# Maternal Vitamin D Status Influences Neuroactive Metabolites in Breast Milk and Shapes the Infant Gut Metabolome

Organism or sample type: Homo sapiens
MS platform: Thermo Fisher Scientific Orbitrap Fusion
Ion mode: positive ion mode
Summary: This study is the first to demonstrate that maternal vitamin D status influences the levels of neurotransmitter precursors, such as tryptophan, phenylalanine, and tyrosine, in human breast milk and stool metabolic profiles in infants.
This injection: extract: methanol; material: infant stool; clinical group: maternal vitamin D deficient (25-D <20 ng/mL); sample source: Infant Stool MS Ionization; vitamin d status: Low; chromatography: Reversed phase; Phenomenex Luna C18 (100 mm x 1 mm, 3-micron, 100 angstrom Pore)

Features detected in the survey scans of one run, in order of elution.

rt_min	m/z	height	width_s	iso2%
30.91	434.3009	2.3e4	4	-
30.91	550.6283	2.1e4	5	-
30.91	475.3996	1.7e4	2	-
30.91	617.4803	1.6e4	5	-
30.91	416.3733	1.6e4	3	-
30.91	223.9884	1.6e4	4	-
30.91	165.9417	1.5e4	16	-
30.91	605.4258	1.4e4	2	-
30.91	603.4921	5.9e4	5	-
30.91	138.0174	2.0e4	7	-
30.91	113.0168	1.6e4	18	-
31.02	641.5711	1.8e4	5	-
31.02	543.9833	1.8e4	5	-
31.02	434.3012	1.7e4	7	-
31.03	112.0180	1.3e5	9	-
31.03	121.9662	4.0e4	76	-
31.06	184.9856	4.3e4	12	-
31.06	144.0655	2.2e4	9	-
31.06	195.1227	2.2e4	3	-
31.06	186.9810	1.9e4	4	-
31.06	132.1020	1.8e4	5	-
31.06	118.0863	1.5e4	4	-
31.07	112.0181	9.3e4	4	-
31.07	100.5101	5.0e4	5	-
31.07	111.5220	3.1e4	13	-
31.08	160.0969	1.5e4	5	-
31.10	139.9879	1.0e5	2	-
31.13	643.5868	7.5e4	4	-
31.13	111.5220	2.7e4	4	-
31.13	531.4078	1.9e4	6	-
31.13	434.3012	1.6e4	4	-
31.15	112.0182	4.9e4	5	-
31.16	603.4824	7.1e4	4	15
31.16	550.6284	1.7e4	4	-
31.16	184.0016	2.7e4	14	-
31.16	339.3452	2.2e4	2	-
31.16	409.2714	2.0e4	4	-
31.16	641.5711	1.5e4	6	-
31.19	111.0202	1.0e5	3	-
31.19	568.4270	2.2e4	12	-
31.21	100.5100	3.7e4	6	-
31.24	146.9803	1.0e5	4	-
31.27	585.2697	1.2e5	8	-
31.27	584.2625	9.1e4	11	-
31.27	583.2545	2.3e4	7	-
31.32	144.9822	1.2e5	3	-
31.33	203.0811	6.9e4	284	-
31.35	584.2624	7.3e4	2	-
31.35	643.5869	6.3e4	3	11
31.35	586.2732	3.0e4	2	-
31.35	115.9641	2.5e4	30	-
31.35	547.4390	2.0e4	3	-
31.35	411.7972	1.6e4	4	-
31.36	112.0180	8.8e4	4	-
31.40	643.5870	8.6e4	5	-
31.40	100.5100	4.5e4	4	-
31.40	379.2385	4.4e4	5	-
31.40	547.4390	3.2e4	3	-
31.40	409.2714	2.8e4	2	-
31.40	111.5220	2.8e4	2	-
31.40	411.7972	2.0e4	5	-
31.40	380.2366	1.8e4	5	-
31.40	223.9884	1.6e4	9	-
31.40	132.1020	1.5e4	2	-
31.40	167.9414	1.5e4	3	-
31.40	195.0877	1.4e4	11	-
31.41	603.4922	6.4e4	5	-
31.41	550.6283	2.6e4	5	-
31.41	543.9834	2.1e4	5	-
31.41	144.0655	1.7e4	2	-
31.41	573.4542	1.5e4	3	-
31.41	129.0546	1.5e4	7	-
31.41	141.9833	7.7e4	12	-
31.41	209.0130	2.2e4	23	-
31.50	100.5100	3.7e4	4	-
31.55	639.5555	2.1e4	4	-
31.55	522.5970	1.8e4	2	-
31.55	438.4669	1.7e4	7	-
31.60	111.0204	1.1e5	2	-
31.62	112.0182	5.3e4	2	-
31.63	146.9803	1.0e5	7	-
31.63	141.9833	9.4e4	7	-
31.63	603.4823	9.4e4	2	-
31.63	338.3417	9.3e4	2	-
31.63	603.4923	6.1e4	2	-
31.63	617.4803	2.2e4	3	-
31.63	543.9834	2.1e4	2	-
31.63	223.9884	1.6e4	2	-
31.63	145.9855	1.4e4	7	-
31.68	112.0180	1.1e5	7	-
31.68	228.1958	2.5e4	8	-
31.69	149.9308	6.1e4	28	-
31.69	349.1833	3.6e4	5	-
31.69	380.2363	1.6e4	3	-
31.70	338.3418	8.7e4	4	-
31.70	165.9910	5.3e4	21	-
31.70	603.4919	7.7e4	3	-
31.70	531.4077	3.4e4	3	-
31.70	639.5553	2.3e4	3	-
31.70	411.7972	2.0e4	4	-
31.70	434.3007	1.5e4	6	-
31.71	100.5100	4.4e4	13	-
31.73	113.0168	2.0e4	7	-
31.75	146.9804	9.9e4	5	-
31.76	393.2095	2.5e4	8	-
31.76	369.3516	2.3e4	2	-
31.76	195.1227	2.2e4	8	-
31.76	437.2355	2.1e4	2	-
31.76	531.4076	2.1e4	2	-
31.76	547.4391	2.1e4	2	-
31.76	543.9833	2.1e4	6	-
31.76	344.1977	1.9e4	3	-
31.76	639.5553	1.9e4	2	-
31.76	617.4802	1.9e4	2	22
31.76	550.6280	1.8e4	2	-
31.76	158.9861	1.8e4	5	-
31.76	641.5708	1.8e4	6	-
31.76	339.3451	1.8e4	2	-
31.76	144.0655	1.7e4	7	-
31.76	563.4666	1.6e4	2	-
31.79	112.0180	1.3e5	4	-
31.79	132.1019	1.6e4	5	-
31.80	114.0914	2.4e4	4	-
31.80	144.0655	2.2e4	2	-
31.83	434.3008	1.5e4	2	-
31.85	112.0180	9.0e4	3	-
31.85	100.5100	4.1e4	3	-
31.85	114.0914	2.6e4	65	-
31.86	141.9833	6.9e4	4	-
31.90	141.9833	5.7e4	2	-
31.90	641.4779	2.8e4	3	-
31.92	100.5100	3.8e4	10	-
31.96	112.0180	9.4e4	6	-
31.97	146.9803	8.1e4	3	-
32.01	603.4824	1.0e5	4	-
32.01	146.9803	9.3e4	5	-
32.01	207.0175	6.8e4	10	-
32.01	641.4781	4.8e4	3	-
32.01	184.0016	3.2e4	6	-
32.01	547.4391	2.9e4	10	-
32.01	339.3451	2.4e4	4	-
32.04	129.0546	1.5e4	7	-
32.05	603.4920	7.0e4	7	-
32.05	604.4853	4.5e4	5	-
32.05	416.3734	3.4e4	11	-
32.05	531.4078	2.8e4	4	-
32.05	587.4642	2.5e4	4	-
32.05	642.4804	2.3e4	2	-
32.05	423.2515	2.3e4	11	45
32.05	639.5556	2.0e4	5	-
32.05	535.4331	1.8e4	2	-
32.05	613.4797	1.6e4	5	-
32.05	615.4647	1.5e4	4	-
32.05	561.4497	1.5e4	5	-
32.05	143.9809	1.5e4	17	-
32.06	195.0877	1.6e4	3	-
32.07	100.5100	4.8e4	2	-
32.07	184.9856	4.4e4	5	-
32.07	111.5220	3.5e4	2	-
32.07	113.0168	2.1e4	4	-
32.07	166.0975	2.0e4	9	-
32.08	373.3220	4.5e4	20	-
32.08	409.2714	4.1e4	12	7
32.08	388.3422	3.8e4	12	-
32.08	115.9641	2.8e4	57	-
32.08	617.4803	2.2e4	4	-
32.08	129.0546	1.6e4	3	-
32.08	438.4669	1.5e4	5	-
32.08	563.4667	1.5e4	5	-
32.09	641.5712	1.4e4	5	-
32.19	146.9803	8.0e4	3	-
32.21	603.4824	1.0e5	2	-
32.21	338.3417	1.0e5	2	-
32.21	141.9833	9.6e4	16	-
32.21	261.1309	7.2e4	30	-
32.21	217.1047	6.9e4	18	-
32.21	165.9910	6.1e4	10	35
32.21	305.1571	5.1e4	20	-
32.21	156.9907	4.4e4	27	-
32.21	349.1834	3.9e4	13	-
32.21	209.0130	2.9e4	9	-
32.21	550.6284	2.6e4	2	-
32.21	202.1802	2.5e4	34	-
32.21	617.4803	2.4e4	2	-
32.21	522.5968	1.8e4	2	-
32.21	438.4668	1.7e4	2	-
32.21	437.2357	1.7e4	13	-
32.21	223.9884	1.5e4	8	-
32.21	392.2877	1.5e4	7	-
32.21	543.9833	1.4e4	8	-
32.22	149.9308	6.4e4	69	-
32.22	147.9311	6.0e4	34	-
32.22	395.3038	1.9e4	16	-
32.22	129.0547	1.9e4	10	-
32.22	255.1479	1.4e4	4	-
32.25	146.9803	1.0e5	2	-
32.31	112.0180	1.2e5	3	-
32.31	111.5220	2.7e4	9	-
32.31	255.1479	1.8e4	4	-
32.34	139.9879	1.3e5	2	-
32.38	339.3452	2.0e4	4	-
32.38	641.5713	1.6e4	2	-
32.39	112.0181	6.8e4	3	-
32.40	146.9803	1.1e5	5	-
32.40	644.5898	4.6e4	4	-
32.40	547.4390	3.4e4	2	-
32.40	411.7972	1.9e4	3	-
32.40	143.9809	1.7e4	4	-
32.40	379.7400	1.6e4	5	-
32.40	380.2365	1.6e4	4	-
32.40	185.9970	1.5e4	2	-
32.45	112.0182	6.0e4	2	-
32.47	338.3418	1.2e5	4	3
32.47	603.4923	5.8e4	6	-
32.47	393.2096	3.3e4	4	-
32.47	550.6284	3.2e4	4	-
32.47	639.5555	2.7e4	4	-
32.47	531.4079	2.4e4	6	-
32.47	438.4670	2.2e4	3	-
32.47	563.4667	1.7e4	4	-
32.47	641.5714	1.6e4	4	-
32.47	635.4486	1.6e4	3	-
32.47	522.5970	1.6e4	4	-
32.48	543.9833	1.5e4	4	-
32.49	146.9803	8.9e4	4	-
32.49	141.9833	8.7e4	18	-
32.49	603.4824	7.6e4	4	-
32.49	112.0181	6.8e4	3	-
32.49	643.5870	6.4e4	6	-
32.49	380.2364	1.6e4	6	-
32.51	112.0180	8.1e4	1	-
32.56	112.0180	1.1e5	3	-
32.58	617.4804	1.5e4	3	-
32.62	112.0180	7.5e4	2	-
32.63	144.0656	2.0e4	6	-
32.63	132.1020	1.5e4	7	-
32.63	158.1540	1.4e4	18	-
32.64	112.0180	1.0e5	6	-
32.64	146.9803	9.6e4	3	-
32.64	100.5100	4.7e4	4	-
32.64	184.9856	3.4e4	11	-
32.65	604.4860	3.1e4	3	-
32.66	391.2843	9.0e4	16	-
32.66	147.9311	6.6e4	46	-
32.66	603.4922	6.2e4	3	-
32.66	547.4390	2.9e4	4	-
32.67	139.9879	1.2e5	2	59
32.72	100.5100	3.7e4	3	-
32.73	113.0168	1.8e4	12	-
32.76	388.3422	3.7e4	13	-
32.76	121.9662	3.3e4	53	-
32.79	141.9833	6.8e4	2	-
32.79	416.3734	2.5e4	18	-
32.81	141.9833	7.2e4	2	-
32.81	395.3040	1.6e4	11	-
32.82	547.4390	2.7e4	6	-
32.84	112.0180	9.9e4	3	-
32.84	255.1479	1.7e4	2	-
32.84	643.5869	8.0e4	10	-
32.84	217.1047	6.5e4	11	-
32.84	409.2715	3.9e4	13	8
32.84	100.5100	3.9e4	4	-
32.84	138.0174	1.9e4	27	-
32.86	603.4824	9.0e4	10	-
32.86	141.9833	8.2e4	5	-
32.86	379.2385	3.4e4	13	-
32.86	312.3261	2.5e4	5	-
32.86	639.5556	2.3e4	10	-
32.86	167.9864	2.2e4	7	-
32.86	411.7972	2.1e4	7	-
32.86	641.5710	1.9e4	3	-
32.86	596.5975	1.9e4	2	-
32.86	438.4670	1.6e4	3	-
32.86	563.4668	1.6e4	3	-
32.86	522.5971	1.6e4	7	-
32.87	146.9803	1.0e5	11	-
32.91	146.9803	8.1e4	3	-
32.95	388.3422	4.0e4	7	-
32.95	100.5100	3.0e4	6	-
32.95	547.4390	2.5e4	5	-
32.99	112.0180	1.1e5	3	-
33.00	100.5100	4.8e4	3	-
33.00	113.0168	1.8e4	2	-
33.00	186.9810	1.7e4	12	-
33.03	112.0181	7.2e4	2	-
33.05	639.5557	2.2e4	4	-
33.05	537.5354	1.5e4	2	-
33.06	112.0180	6.2e4	2	-
33.07	111.5220	2.2e4	3	-
33.08	139.9879	1.2e5	2	-
33.08	112.0180	8.8e4	5	-
33.09	379.7399	2.0e4	5	-
33.12	644.5897	3.1e4	12	-
33.12	550.6284	2.0e4	2	-
33.12	411.7973	1.9e4	13	-
33.16	139.9880	1.2e5	2	-
33.16	340.3485	3.6e4	4	-
33.19	100.5100	3.9e4	8	-
33.19	411.7974	1.7e4	4	-
33.19	146.9804	7.0e4	6	-
33.23	124.0872	6.5e4	2	-
33.27	186.9810	1.5e4	4	-
33.29	547.4393	2.4e4	4	-
33.32	144.9821	1.3e5	4	-
33.35	144.0655	1.8e4	3	-
33.35	113.0168	1.7e4	3	-
33.35	132.1019	1.5e4	3	-
33.36	139.9880	1.1e5	3	-
33.37	603.4826	7.3e4	8	-
33.37	643.5871	6.1e4	5	-
33.37	603.4922	5.6e4	3	-
33.37	433.2984	4.9e4	5	-
33.37	547.4393	3.0e4	3	-
33.37	550.6286	2.4e4	4	-
33.37	537.5355	2.0e4	4	-
33.37	639.5558	1.8e4	9	-
33.37	114.0914	1.6e4	6	-
33.37	158.9861	1.6e4	9	-
33.38	141.9833	8.0e4	3	-
33.38	379.2386	3.8e4	5	-
33.38	209.0130	2.3e4	7	-
33.38	531.4080	2.3e4	3	-
33.38	411.7972	1.9e4	2	-
33.38	641.4783	1.7e4	4	-
33.43	100.5100	3.4e4	4	-
33.43	393.2097	2.0e4	6	-
33.44	643.5871	6.7e4	2	12
33.44	391.2843	5.5e4	3	-
33.44	247.1666	4.4e4	3	-
33.44	207.0176	4.1e4	3	-
33.44	217.1047	3.9e4	3	-
33.44	165.9910	3.7e4	3	-
33.44	259.1904	3.6e4	3	-
33.44	379.2387	2.7e4	2	-
33.44	411.7974	2.1e4	3	-
33.44	639.5555	2.0e4	2	-
33.44	531.4080	1.8e4	2	-
33.44	537.5352	1.8e4	3	-
33.44	550.6285	1.7e4	3	-
33.44	207.1241	1.6e4	5	-
33.44	416.3735	1.6e4	3	-
33.44	380.2366	1.6e4	2	-
33.44	202.1802	1.4e4	3	-
33.45	141.9833	6.2e4	2	-
33.45	156.9907	3.3e4	5	-
33.45	184.0016	2.2e4	3	-
33.45	209.0130	2.1e4	3	-
33.46	124.0870	9.4e4	2	-
33.48	349.1834	3.0e4	5	-
33.50	202.0777	2.5e4	454	-
33.51	111.0204	1.1e5	3	-
33.54	550.6286	1.8e4	4	-
33.58	124.0872	5.6e4	3	-
33.62	144.0655	1.5e4	2	-
33.63	547.4392	5.5e4	2	-
33.63	146.9803	5.0e4	13	-
33.63	644.5899	3.5e4	2	-
33.63	531.4080	1.8e4	3	-
33.65	124.0872	6.2e4	3	-
33.77	144.9821	6.9e4	6	-
33.77	550.6286	1.7e4	4	-
33.77	531.4080	1.5e4	5	-
33.77	639.5559	1.4e4	4	-
33.79	139.9879	1.2e5	4	-
33.79	603.4826	5.3e4	5	-
33.79	141.9833	4.9e4	4	-
33.79	207.0176	3.7e4	4	-
33.79	165.9910	3.1e4	4	-
33.79	156.9907	2.5e4	5	-
33.79	184.0016	1.8e4	4	-
33.79	209.0130	1.5e4	4	-
33.79	167.9865	1.5e4	3	-
33.80	537.5355	2.2e4	4	-
33.80	641.4784	2.1e4	4	-
33.83	111.0206	3.9e4	3	-
33.86	144.9822	6.8e4	5	-
33.88	136.0216	1.3e5	8	-
33.88	124.0871	8.0e4	4	-
33.88	433.2985	7.6e4	6	-
33.88	643.5873	7.3e4	2	-
33.88	141.9833	6.1e4	2	-
33.88	190.9574	5.4e4	9	-
33.88	207.0176	5.0e4	2	-
33.88	165.9910	4.7e4	2	-
33.88	379.2386	3.7e4	4	-
33.88	156.9907	3.3e4	2	-
33.88	209.0130	2.5e4	2	-
33.88	167.9864	1.9e4	2	-
33.88	416.3736	1.9e4	6	-
33.88	475.3999	1.8e4	2	-
33.88	158.9861	1.6e4	2	-
33.89	111.5220	1.6e4	6	-
33.90	124.0870	9.0e4	7	-
33.90	112.0180	7.7e4	4	-
33.90	100.5100	4.5e4	4	-
33.91	547.4393	5.9e4	2	-
33.91	644.5899	3.2e4	10	-
33.91	379.7400	1.7e4	10	-
33.93	111.0204	1.0e5	3	-
33.94	207.0176	4.7e4	4	-
